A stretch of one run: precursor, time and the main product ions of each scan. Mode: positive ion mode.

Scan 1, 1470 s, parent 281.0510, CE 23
(64.8843;26)
(106.9507;28)
(281.0512;100)

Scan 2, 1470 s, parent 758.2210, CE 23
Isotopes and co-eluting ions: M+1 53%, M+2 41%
(82.9475;5)
(149.0450;19)
(167.0558;10)
(221.0843;11)
(228.9626;6)
(239.0950;23)
(281.0512;31)
(299.0617;100)
(341.0179;12)
(355.0707;39)
(359.0287;36)
(415.0369;41)
(429.0877;59)
(441.3321;6)
(475.0052;6)
(489.7784;5)
(503.1068;60)
(562.1634;5)

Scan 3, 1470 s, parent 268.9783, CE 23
(59.2155;53)
(65.3668;48)
(66.1250;52)
(66.8228;52)
(83.5082;50)
(86.1744;50)
(97.8412;54)
(111.8348;53)
(134.4323;59)
(135.5615;60)
(164.1324;52)
(176.3996;51)
(202.0657;78)
(202.0890;100)

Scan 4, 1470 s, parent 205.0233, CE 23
(88.9783;17)
(119.0435;12)
(205.0230;100)

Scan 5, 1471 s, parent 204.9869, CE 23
(88.9782;25)
(106.1366;11)
(114.1432;13)
(204.9871;100)

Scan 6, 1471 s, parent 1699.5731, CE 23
(172.1517;47)
(202.0887;100)
(237.6715;56)
(243.0980;52)
(415.9446;51)
(660.9121;53)
(691.1935;59)
(707.2709;62)
(940.0690;51)
(1437.0989;52)

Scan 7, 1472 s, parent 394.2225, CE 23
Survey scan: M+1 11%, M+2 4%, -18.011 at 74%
(70.0503;39)
(99.1373;48)
(202.0659;100)
(212.0963;44)
(228.9621;59)

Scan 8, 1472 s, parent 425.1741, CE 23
(82.0938;36)
(139.0360;31)
(283.1547;32)
(425.1749;100)

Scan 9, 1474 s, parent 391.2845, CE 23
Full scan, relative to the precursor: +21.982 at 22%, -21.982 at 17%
(55.9212;69)
(100.0342;67)
(112.0261;70)
(228.9694;100)
(311.6656;69)
(367.3403;86)
(367.3685;71)
(382.7392;75)

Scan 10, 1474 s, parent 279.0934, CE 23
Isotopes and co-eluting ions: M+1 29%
(58.9130;4)
(100.9533;4)
(112.0210;4)
(198.1263;4)
(244.7994;4)
(279.0930;100)

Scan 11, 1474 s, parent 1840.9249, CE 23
(190.3723;82)
(264.4348;90)
(416.2884;100)
(654.1913;90)
(1133.0222;94)
(1521.5159;100)

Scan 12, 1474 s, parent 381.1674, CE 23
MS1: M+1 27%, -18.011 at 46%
(50.9830;5)
(94.9112;6)
(126.0548;6)
(147.0463;5)
(155.9958;6)
(186.1057;6)
(214.2425;6)
(228.9712;6)
(299.2007;6)
(381.1671;100)

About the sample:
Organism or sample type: Homo sapiens
Instrument: Thermo Orbitrap Exploris 240
Preparation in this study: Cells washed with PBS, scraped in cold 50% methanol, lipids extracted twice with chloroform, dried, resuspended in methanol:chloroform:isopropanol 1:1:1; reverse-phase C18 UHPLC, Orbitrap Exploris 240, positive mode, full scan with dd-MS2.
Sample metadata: treatment: mock infection; material: cultured fibroblast cells; time: 24 hours post infection; strain: HFF-hTERT fibroblasts; sample source: Primary human fibroblast cells (HFF)
Title: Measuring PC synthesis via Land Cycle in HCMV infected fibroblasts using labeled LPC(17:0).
